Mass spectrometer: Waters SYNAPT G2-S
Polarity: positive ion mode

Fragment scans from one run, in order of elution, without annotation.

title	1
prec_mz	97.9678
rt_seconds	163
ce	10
mass/charge & relative abundance \\
58.147 & 1.00 \\
64.412 & 0.93 \\
70.778 & 1.00 \\
91.877 & 0.93 \\
93.347 & 1.00 \\

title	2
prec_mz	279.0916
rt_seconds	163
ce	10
mass/charge & relative abundance \\
68.907 & 0.28 \\
96.904 & 0.25 \\
115.952 & 0.58 \\
167.917 & 0.25 \\
178.930 & 0.41 \\
179.927 & 0.73 \\
201.045 & 1.00 \\
216.232 & 0.48 \\
219.857 & 0.35 \\
279.092 & 0.61 \\

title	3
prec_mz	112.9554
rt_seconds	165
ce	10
mass/charge & relative abundance \\
82.975 & 1.00 \\

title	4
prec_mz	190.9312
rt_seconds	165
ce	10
mass/charge & relative abundance \\
55.846 & 0.79 \\
68.589 & 0.79 \\
70.007 & 0.84 \\
72.417 & 0.84 \\
73.674 & 0.79 \\
107.049 & 1.00 \\
108.489 & 0.84 \\
126.617 & 0.84 \\
152.910 & 0.95 \\
173.308 & 1.00 \\

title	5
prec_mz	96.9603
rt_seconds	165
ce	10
mass/charge & relative abundance \\
80.975 & 1.00 \\

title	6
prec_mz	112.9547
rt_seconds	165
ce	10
mass/charge & relative abundance \\
60.581 & 1.00 \\

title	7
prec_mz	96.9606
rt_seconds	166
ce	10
mass/charge & relative abundance \\
57.402 & 0.71 \\
73.495 & 0.71 \\
76.700 & 1.00 \\

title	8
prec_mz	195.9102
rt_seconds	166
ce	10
mass/charge & relative abundance \\
62.986 & 0.94 \\
63.979 & 1.00 \\
106.379 & 0.79 \\
152.126 & 0.74 \\

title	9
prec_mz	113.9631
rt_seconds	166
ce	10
mass/charge & relative abundance \\
51.146 & 1.00 \\

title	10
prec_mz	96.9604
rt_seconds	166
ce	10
mass/charge & relative abundance \\
61.671 & 1.00 \\
68.901 & 0.93 \\
75.316 & 1.00 \\
87.897 & 0.93 \\

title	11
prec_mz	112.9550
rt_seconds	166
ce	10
mass/charge & relative abundance \\
57.656 & 0.77 \\
61.309 & 1.00 \\
67.483 & 0.89 \\
70.630 & 0.74 \\
73.167 & 0.79 \\

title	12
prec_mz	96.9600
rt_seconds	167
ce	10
mass/charge & relative abundance \\
95.883 & 1.00 \\

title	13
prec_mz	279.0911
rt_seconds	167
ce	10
mass/charge & relative abundance \\
113.907 & 0.25 \\
133.874 & 0.17 \\
140.987 & 0.27 \\
167.917 & 0.26 \\
196.909 & 0.16 \\
201.043 & 0.21 \\
201.047 & 0.22 \\
219.860 & 0.21 \\
236.973 & 0.16 \\
279.090 & 1.00 \\

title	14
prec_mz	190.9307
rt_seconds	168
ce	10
mass/charge & relative abundance \\
55.192 & 0.59 \\
90.588 & 0.76 \\
98.386 & 0.48 \\
102.209 & 0.66 \\
149.027 & 0.52 \\
150.028 & 1.00 \\
169.360 & 0.55 \\
180.531 & 0.48 \\
187.852 & 0.52 \\

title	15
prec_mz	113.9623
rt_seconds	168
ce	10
mass/charge & relative abundance \\
51.964 & 1.00 \\
58.915 & 0.93 \\
73.664 & 0.93 \\

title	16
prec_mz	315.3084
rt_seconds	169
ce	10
mass/charge & relative abundance \\
114.883 & 0.40 \\
171.156 & 0.71 \\
180.901 & 0.40 \\
211.884 & 0.57 \\
236.852 & 0.80 \\
256.881 & 0.49 \\
277.870 & 1.00 \\
297.170 & 0.43 \\

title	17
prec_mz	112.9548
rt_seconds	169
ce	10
mass/charge & relative abundance \\
67.997 & 1.00 \\
104.840 & 1.00 \\

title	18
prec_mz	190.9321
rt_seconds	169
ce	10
mass/charge & relative abundance \\
81.031 & 0.54 \\
130.922 & 0.73 \\
135.045 & 0.73 \\
153.913 & 0.81 \\
162.829 & 1.00 \\

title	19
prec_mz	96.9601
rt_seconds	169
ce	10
mass/charge & relative abundance \\
54.518 & 0.94 \\
71.732 & 1.00 \\
74.221 & 0.94 \\
75.969 & 0.94 \\

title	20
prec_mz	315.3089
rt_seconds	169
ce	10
mass/charge & relative abundance \\
51.978 & 0.23 \\
84.078 & 0.33 \\
145.977 & 0.22 \\
160.010 & 0.52 \\
203.073 & 0.22 \\
212.873 & 0.47 \\
255.877 & 1.00 \\
256.198 & 0.23 \\
315.311 & 0.52 \\

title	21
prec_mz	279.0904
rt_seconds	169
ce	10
mass/charge & relative abundance \\
147.035 & 0.39 \\
189.043 & 0.22 \\
201.043 & 0.90 \\
210.899 & 0.20 \\
213.889 & 0.20 \\
238.875 & 0.24 \\
279.089 & 1.00 \\

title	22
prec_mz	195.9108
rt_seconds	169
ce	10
mass/charge & relative abundance \\
62.139 & 0.88 \\
98.472 & 0.88 \\
170.172 & 1.00 \\
183.552 & 0.88 \\

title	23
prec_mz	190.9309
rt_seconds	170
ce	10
mass/charge & relative abundance \\
89.019 & 0.38 \\
132.904 & 0.65 \\
137.100 & 1.00 \\
150.906 & 0.43 \\

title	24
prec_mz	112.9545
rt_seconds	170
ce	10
mass/charge & relative abundance \\
69.619 & 0.94 \\
72.926 & 1.00 \\

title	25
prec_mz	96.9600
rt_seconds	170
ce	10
mass/charge & relative abundance \\
71.605 & 1.00 \\
71.890 & 0.82 \\
81.437 & 1.00 \\
82.426 & 0.82 \\
84.672 & 0.82 \\

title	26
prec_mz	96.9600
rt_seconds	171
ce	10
mass/charge & relative abundance \\
72.536 & 1.00 \\

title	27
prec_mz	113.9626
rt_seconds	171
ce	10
mass/charge & relative abundance \\
86.061 & 1.00 \\
88.346 & 0.64 \\
91.957 & 0.68 \\

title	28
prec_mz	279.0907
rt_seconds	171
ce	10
mass/charge & relative abundance \\
72.937 & 0.14 \\
121.980 & 0.25 \\
142.033 & 0.17 \\
201.047 & 0.36 \\
224.069 & 0.11 \\
257.855 & 0.12 \\
272.117 & 0.30 \\
279.087 & 1.00 \\

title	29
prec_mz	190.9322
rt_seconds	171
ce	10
mass/charge & relative abundance \\
61.155 & 0.95 \\
93.611 & 0.95 \\
108.936 & 1.00 \\
141.157 & 1.00 \\

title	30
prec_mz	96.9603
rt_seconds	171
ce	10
mass/charge & relative abundance \\
66.888 & 1.00 \\
70.959 & 0.86 \\
73.325 & 0.80 \\
78.466 & 0.80 \\
85.486 & 0.86 \\

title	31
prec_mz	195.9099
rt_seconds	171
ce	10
mass/charge & relative abundance \\
67.605 & 0.56 \\
70.835 & 0.60 \\
118.918 & 1.00 \\
140.183 & 0.56 \\
169.312 & 0.56 \\

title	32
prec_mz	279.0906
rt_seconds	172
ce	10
mass/charge & relative abundance \\
93.949 & 0.15 \\
153.908 & 0.17 \\
170.026 & 0.16 \\
192.010 & 0.15 \\
201.047 & 0.96 \\
202.048 & 0.19 \\
276.936 & 0.17 \\
276.959 & 0.16 \\
279.087 & 0.54 \\
279.093 & 1.00 \\

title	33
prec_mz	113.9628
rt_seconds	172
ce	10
mass/charge & relative abundance \\
50.580 & 0.88 \\
57.952 & 0.82 \\
77.880 & 0.82 \\
78.481 & 1.00 \\
97.037 & 0.88 \\
108.614 & 0.88 \\

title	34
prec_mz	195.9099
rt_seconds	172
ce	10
mass/charge & relative abundance \\
138.925 & 1.00 \\
138.950 & 0.29 \\
138.964 & 0.71 \\

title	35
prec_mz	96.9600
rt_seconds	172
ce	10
mass/charge & relative abundance \\
63.152 & 1.00 \\
74.139 & 0.94 \\

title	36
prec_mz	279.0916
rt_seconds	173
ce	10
mass/charge & relative abundance \\
171.034 & 0.65 \\
184.129 & 0.15 \\
186.886 & 0.73 \\
195.909 & 0.21 \\
201.045 & 1.00 \\
213.228 & 0.17 \\
231.171 & 0.37 \\
269.916 & 0.66 \\
271.798 & 0.18 \\
279.089 & 0.79 \\

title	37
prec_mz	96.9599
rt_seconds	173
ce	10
mass/charge & relative abundance \\
57.528 & 1.00 \\
64.933 & 1.00 \\
74.786 & 1.00 \\

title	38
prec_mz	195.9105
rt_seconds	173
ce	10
mass/charge & relative abundance \\
50.993 & 0.34 \\
68.919 & 0.34 \\
92.895 & 0.34 \\
138.143 & 0.34 \\
138.953 & 0.58 \\
144.027 & 0.34 \\
156.960 & 1.00 \\
163.083 & 0.39 \\

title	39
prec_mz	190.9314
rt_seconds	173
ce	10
mass/charge & relative abundance \\
74.938 & 0.74 \\
150.916 & 1.00 \\
188.157 & 0.41 \\

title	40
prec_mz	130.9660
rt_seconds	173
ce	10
mass/charge & relative abundance \\
62.642 & 1.00 \\
75.611 & 1.00 \\
113.362 & 1.00 \\

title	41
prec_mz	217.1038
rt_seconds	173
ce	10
mass/charge & relative abundance \\
62.916 & 0.17 \\
136.141 & 0.17 \\
136.920 & 0.26 \\
136.931 & 0.57 \\
146.157 & 0.18 \\
217.104 & 1.00 \\

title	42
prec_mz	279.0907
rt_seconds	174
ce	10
mass/charge & relative abundance \\
76.088 & 0.29 \\
92.894 & 0.11 \\
113.932 & 0.11 \\
115.065 & 0.12 \\
170.943 & 0.22 \\
178.907 & 0.31 \\
188.859 & 0.23 \\
227.265 & 0.14 \\
260.949 & 0.12 \\
279.089 & 1.00 \\

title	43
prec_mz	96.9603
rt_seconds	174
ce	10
mass/charge & relative abundance \\
58.614 & 1.00 \\

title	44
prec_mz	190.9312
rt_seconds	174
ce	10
mass/charge & relative abundance \\
79.051 & 0.47 \\
97.935 & 1.00 \\
106.932 & 0.47 \\
112.843 & 0.57 \\
126.875 & 0.53 \\
134.890 & 0.66 \\

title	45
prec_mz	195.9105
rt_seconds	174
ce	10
mass/charge & relative abundance \\
51.730 & 0.94 \\
68.962 & 0.88 \\
111.925 & 0.88 \\
136.639 & 0.88 \\
144.290 & 1.00 \\

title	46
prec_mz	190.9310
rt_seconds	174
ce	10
mass/charge & relative abundance \\
83.258 & 0.43 \\
97.358 & 0.35 \\
97.370 & 0.37 \\
125.991 & 1.00 \\
150.914 & 0.59 \\
161.725 & 0.30 \\

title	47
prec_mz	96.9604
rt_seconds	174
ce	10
mass/charge & relative abundance \\
66.746 & 1.00 \\
81.924 & 0.93 \\

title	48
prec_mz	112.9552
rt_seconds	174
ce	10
mass/charge & relative abundance \\
54.193 & 0.88 \\
86.184 & 0.94 \\
100.478 & 1.00 \\
106.203 & 0.94 \\
111.299 & 0.88 \\

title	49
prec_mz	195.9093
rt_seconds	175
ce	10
mass/charge & relative abundance \\
92.359 & 0.58 \\
134.894 & 0.96 \\
139.886 & 1.00 \\
181.187 & 0.58 \\
189.657 & 0.62 \\

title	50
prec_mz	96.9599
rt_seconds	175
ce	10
mass/charge & relative abundance \\
51.188 & 0.94 \\
73.762 & 0.88 \\
79.020 & 0.88 \\
85.714 & 0.94 \\
86.813 & 0.94 \\
91.329 & 1.00 \\

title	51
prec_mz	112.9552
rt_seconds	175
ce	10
mass/charge & relative abundance \\
102.392 & 1.00 \\

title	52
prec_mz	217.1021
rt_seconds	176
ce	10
mass/charge & relative abundance \\
66.007 & 0.53 \\
112.885 & 0.50 \\
136.920 & 0.89 \\
143.950 & 0.50 \\
147.001 & 0.54 \\
206.966 & 1.00 \\

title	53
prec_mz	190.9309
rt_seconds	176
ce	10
mass/charge & relative abundance \\
51.322 & 0.25 \\
68.069 & 0.22 \\
70.406 & 0.22 \\
77.984 & 0.22 \\
80.944 & 1.00 \\
123.436 & 0.23 \\

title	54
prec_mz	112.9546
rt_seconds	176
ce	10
mass/charge & relative abundance \\
75.034 & 1.00 \\

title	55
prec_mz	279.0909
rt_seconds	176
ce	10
mass/charge & relative abundance \\
109.065 & 0.19 \\
111.880 & 0.19 \\
117.087 & 0.19 \\
146.056 & 0.34 \\
177.872 & 0.42 \\
201.047 & 0.19 \\
204.837 & 0.26 \\
229.286 & 0.19 \\
258.911 & 0.19 \\
279.091 & 1.00 \\

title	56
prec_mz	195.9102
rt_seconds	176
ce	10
mass/charge & relative abundance \\
66.139 & 0.38 \\
84.079 & 0.70 \\
109.498 & 0.38 \\
151.424 & 1.00 \\
165.739 & 0.41 \\
173.072 & 0.41 \\
173.530 & 0.38 \\

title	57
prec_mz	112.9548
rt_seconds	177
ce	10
mass/charge & relative abundance \\
55.802 & 0.82 \\
67.255 & 1.00 \\
68.804 & 0.88 \\
86.632 & 0.88 \\
104.766 & 0.88 \\
107.300 & 0.88 \\

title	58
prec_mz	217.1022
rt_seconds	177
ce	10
mass/charge & relative abundance \\
50.975 & 0.68 \\
59.041 & 0.67 \\
84.959 & 1.00 \\
138.935 & 1.00 \\
182.052 & 0.68 \\

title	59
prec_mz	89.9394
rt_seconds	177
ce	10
mass/charge & relative abundance \\
55.537 & 1.00 \\

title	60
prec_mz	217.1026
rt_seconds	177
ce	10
mass/charge & relative abundance \\
70.058 & 0.24 \\
100.993 & 0.35 \\
113.965 & 0.24 \\
145.010 & 0.29 \\
217.102 & 1.00 \\

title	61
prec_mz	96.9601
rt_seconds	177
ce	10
mass/charge & relative abundance \\
51.304 & 0.88 \\
67.411 & 0.88 \\
70.550 & 1.00 \\
72.039 & 0.88 \\
73.074 & 1.00 \\
74.526 & 1.00 \\

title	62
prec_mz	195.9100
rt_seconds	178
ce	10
mass/charge & relative abundance \\
58.959 & 0.39 \\
84.093 & 0.39 \\
125.914 & 0.53 \\
138.958 & 1.00 \\
140.952 & 0.92 \\
156.964 & 0.81 \\

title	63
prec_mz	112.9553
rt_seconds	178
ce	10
mass/charge & relative abundance \\
54.092 & 0.90 \\
54.484 & 1.00 \\
59.528 & 0.95 \\
73.414 & 0.96 \\
74.033 & 0.90 \\

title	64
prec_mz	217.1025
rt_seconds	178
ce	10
mass/charge & relative abundance \\
68.091 & 0.33 \\
104.952 & 0.80 \\
134.836 & 0.31 \\
136.925 & 1.00 \\
158.921 & 0.35 \\
161.952 & 0.33 \\
217.103 & 0.72 \\

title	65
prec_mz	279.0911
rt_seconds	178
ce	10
mass/charge & relative abundance \\
59.909 & 0.14 \\
70.893 & 0.14 \\
156.865 & 0.26 \\
196.792 & 0.27 \\
201.047 & 1.00 \\
218.856 & 0.26 \\
240.952 & 0.23 \\
242.877 & 0.21 \\
279.087 & 0.69 \\
279.095 & 0.25 \\

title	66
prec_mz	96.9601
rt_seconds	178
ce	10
mass/charge & relative abundance \\
71.800 & 1.00 \\
73.645 & 0.93 \\
75.112 & 1.00 \\

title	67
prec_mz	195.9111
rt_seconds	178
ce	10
mass/charge & relative abundance \\
97.043 & 0.67 \\
113.136 & 0.63 \\
118.922 & 1.00 \\
136.929 & 0.79 \\
154.960 & 0.92 \\

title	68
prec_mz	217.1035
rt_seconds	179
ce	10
mass/charge & relative abundance \\
113.058 & 0.23 \\
118.921 & 0.35 \\
136.918 & 0.38 \\
176.929 & 0.47 \\
217.102 & 1.00 \\

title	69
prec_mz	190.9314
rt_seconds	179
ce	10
mass/charge & relative abundance \\
61.258 & 0.67 \\
120.952 & 1.00 \\
179.901 & 0.58 \\
182.634 & 0.88 \\

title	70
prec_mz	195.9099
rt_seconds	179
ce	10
mass/charge & relative abundance \\
72.891 & 0.41 \\
138.951 & 0.81 \\
138.963 & 0.89 \\
163.167 & 0.41 \\
164.064 & 1.00 \\

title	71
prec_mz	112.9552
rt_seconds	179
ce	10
mass/charge & relative abundance \\
88.236 & 0.75 \\
101.141 & 0.70 \\
101.978 & 1.00 \\

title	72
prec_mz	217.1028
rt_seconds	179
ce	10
mass/charge & relative abundance \\
82.010 & 0.25 \\
84.903 & 0.24 \\
136.930 & 0.30 \\
149.910 & 0.22 \\
217.101 & 1.00 \\

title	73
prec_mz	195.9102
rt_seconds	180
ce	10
mass/charge & relative abundance \\
62.604 & 0.47 \\
75.643 & 0.50 \\
89.937 & 0.52 \\
105.225 & 0.50 \\
164.630 & 0.47 \\
184.603 & 1.00 \\

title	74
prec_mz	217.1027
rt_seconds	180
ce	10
mass/charge & relative abundance \\
61.937 & 0.41 \\
62.902 & 0.37 \\
68.089 & 0.34 \\
91.862 & 0.39 \\
136.918 & 0.88 \\
136.932 & 0.49 \\
139.013 & 1.00 \\
170.071 & 0.49 \\

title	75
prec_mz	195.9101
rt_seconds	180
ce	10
mass/charge & relative abundance \\
51.375 & 0.45 \\
63.720 & 0.47 \\
72.994 & 0.48 \\
136.036 & 0.45 \\
179.319 & 1.00 \\

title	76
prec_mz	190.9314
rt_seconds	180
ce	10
mass/charge & relative abundance \\
62.594 & 0.94 \\
72.778 & 1.00 \\
77.108 & 0.94 \\
80.332 & 0.94 \\
80.690 & 0.93 \\
97.591 & 0.88 \\
108.214 & 0.88 \\
144.897 & 0.94 \\
168.076 & 0.88 \\
171.357 & 1.00 \\

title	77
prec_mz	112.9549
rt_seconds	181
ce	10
mass/charge & relative abundance \\
61.159 & 0.94 \\
67.686 & 1.00 \\

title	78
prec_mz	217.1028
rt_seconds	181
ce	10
mass/charge & relative abundance \\
70.063 & 0.25 \\
94.062 & 0.26 \\
101.975 & 0.21 \\
125.101 & 0.28 \\
126.094 & 0.34 \\
136.919 & 0.21 \\
136.930 & 1.00 \\
162.010 & 0.30 \\
176.959 & 0.22 \\
213.271 & 0.33 \\

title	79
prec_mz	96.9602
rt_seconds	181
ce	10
mass/charge & relative abundance \\
60.855 & 1.00 \\
65.067 & 0.93 \\
68.972 & 1.00 \\
86.322 & 1.00 \\
94.854 & 1.00 \\

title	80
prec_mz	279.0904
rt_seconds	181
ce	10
mass/charge & relative abundance \\
91.980 & 0.41 \\
173.049 & 0.88 \\
197.892 & 0.47 \\
200.914 & 0.91 \\
201.045 & 0.91 \\
212.892 & 0.53 \\
279.094 & 1.00 \\

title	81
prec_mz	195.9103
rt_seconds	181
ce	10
mass/charge & relative abundance \\
53.761 & 0.45 \\
55.444 & 0.45 \\
81.455 & 0.49 \\
91.805 & 0.62 \\
97.507 & 0.55 \\
134.891 & 0.45 \\
138.945 & 1.00 \\
176.838 & 0.49 \\
182.689 & 0.49 \\

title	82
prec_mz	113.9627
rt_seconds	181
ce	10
mass/charge & relative abundance \\
73.939 & 0.88 \\
77.248 & 0.88 \\
98.460 & 1.00 \\
101.435 & 0.88 \\

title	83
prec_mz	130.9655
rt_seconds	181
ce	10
mass/charge & relative abundance \\
56.098 & 0.65 \\
66.212 & 0.65 \\
72.527 & 0.61 \\
89.591 & 0.61 \\
113.964 & 1.00 \\
122.560 & 0.61 \\

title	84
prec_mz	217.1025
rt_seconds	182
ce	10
mass/charge & relative abundance \\
112.000 & 0.21 \\
141.006 & 0.24 \\
209.767 & 0.39 \\
217.104 & 1.00 \\

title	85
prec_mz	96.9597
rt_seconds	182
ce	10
mass/charge & relative abundance \\
72.942 & 1.00 \\
74.900 & 0.93 \\
77.034 & 1.00 \\
92.031 & 1.00 \\

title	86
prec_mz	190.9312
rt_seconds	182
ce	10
mass/charge & relative abundance \\
125.964 & 0.74 \\
157.840 & 0.70 \\
173.933 & 1.00 \\
175.919 & 0.90 \\

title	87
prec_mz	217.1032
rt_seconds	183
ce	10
mass/charge & relative abundance \\
82.937 & 0.32 \\
109.014 & 0.32 \\
136.932 & 1.00 \\
138.917 & 0.45 \\
156.028 & 0.45 \\
160.818 & 0.36 \\
160.905 & 0.36 \\

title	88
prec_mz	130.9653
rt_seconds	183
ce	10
mass/charge & relative abundance \\
94.264 & 0.94 \\
110.789 & 1.00 \\

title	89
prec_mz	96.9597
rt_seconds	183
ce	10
mass/charge & relative abundance \\
50.324 & 0.94 \\
50.599 & 0.94 \\
59.598 & 0.94 \\
63.862 & 0.88 \\
80.043 & 0.88 \\
80.194 & 1.00 \\

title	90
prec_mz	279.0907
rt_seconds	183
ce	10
mass/charge & relative abundance \\
58.066 & 0.11 \\
169.975 & 0.11 \\
173.052 & 0.29 \\
188.208 & 0.13 \\
190.931 & 0.15 \\
201.045 & 1.00 \\
209.051 & 0.28 \\
219.009 & 0.30 \\
220.868 & 0.25 \\
279.088 & 0.64 \\

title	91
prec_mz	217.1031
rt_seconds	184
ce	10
mass/charge & relative abundance \\
59.907 & 0.49 \\
81.049 & 0.60 \\
82.980 & 0.37 \\
118.917 & 1.00 \\
130.919 & 0.48 \\
135.115 & 0.41 \\
136.930 & 0.37 \\
164.898 & 0.37 \\
210.922 & 0.37 \\
217.102 & 0.75 \\

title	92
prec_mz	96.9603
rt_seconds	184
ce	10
mass/charge & relative abundance \\
57.739 & 1.00 \\

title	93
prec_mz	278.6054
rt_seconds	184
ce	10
mass/charge & relative abundance \\
77.036 & 0.38 \\
84.045 & 0.38 \\
98.061 & 0.65 \\
123.000 & 0.55 \\
163.023 & 0.35 \\
188.014 & 0.48 \\
192.007 & 0.41 \\
195.911 & 0.43 \\
201.043 & 1.00 \\
218.885 & 0.28 \\

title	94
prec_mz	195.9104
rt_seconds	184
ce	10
mass/charge & relative abundance \\
58.046 & 1.00 \\
71.481 & 0.94 \\
131.751 & 1.00 \\

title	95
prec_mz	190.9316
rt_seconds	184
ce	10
mass/charge & relative abundance \\
63.710 & 0.18 \\
68.129 & 0.19 \\
74.848 & 0.18 \\
105.357 & 0.18 \\
107.566 & 0.18 \\
130.350 & 0.18 \\
135.044 & 1.00 \\
163.156 & 0.30 \\
173.546 & 0.19 \\

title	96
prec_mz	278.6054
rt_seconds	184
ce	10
mass/charge & relative abundance \\
84.039 & 0.30 \\
117.962 & 0.65 \\
183.033 & 0.38 \\
190.867 & 0.24 \\
201.045 & 1.00 \\
211.893 & 0.29 \\
227.901 & 0.53 \\
236.071 & 0.46 \\
236.941 & 0.31 \\
264.035 & 0.38 \\

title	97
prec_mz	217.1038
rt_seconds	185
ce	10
mass/charge & relative abundance \\
70.896 & 0.52 \\
100.922 & 0.45 \\
102.940 & 0.52 \\
116.979 & 0.48 \\
119.048 & 1.00 \\
136.930 & 0.97 \\
141.095 & 0.48 \\
161.108 & 0.45 \\
204.099 & 0.45 \\
217.101 & 0.48 \\

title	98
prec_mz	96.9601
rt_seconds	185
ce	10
mass/charge & relative abundance \\
52.118 & 0.88 \\
54.167 & 0.88 \\
60.911 & 1.00 \\
71.710 & 0.82 \\

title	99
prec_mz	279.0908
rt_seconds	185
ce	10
mass/charge & relative abundance \\
92.055 & 0.31 \\
145.016 & 0.26 \\
153.063 & 0.53 \\
174.868 & 0.40 \\
177.899 & 0.26 \\
200.857 & 0.43 \\
201.042 & 0.64 \\
213.887 & 0.50 \\
225.189 & 0.34 \\
279.089 & 1.00 \\

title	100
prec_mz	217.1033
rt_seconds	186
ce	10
mass/charge & relative abundance \\
73.931 & 0.30 \\
84.956 & 0.30 \\
92.098 & 0.33 \\
136.923 & 0.41 \\
140.895 & 0.50 \\
217.104 & 1.00 \\
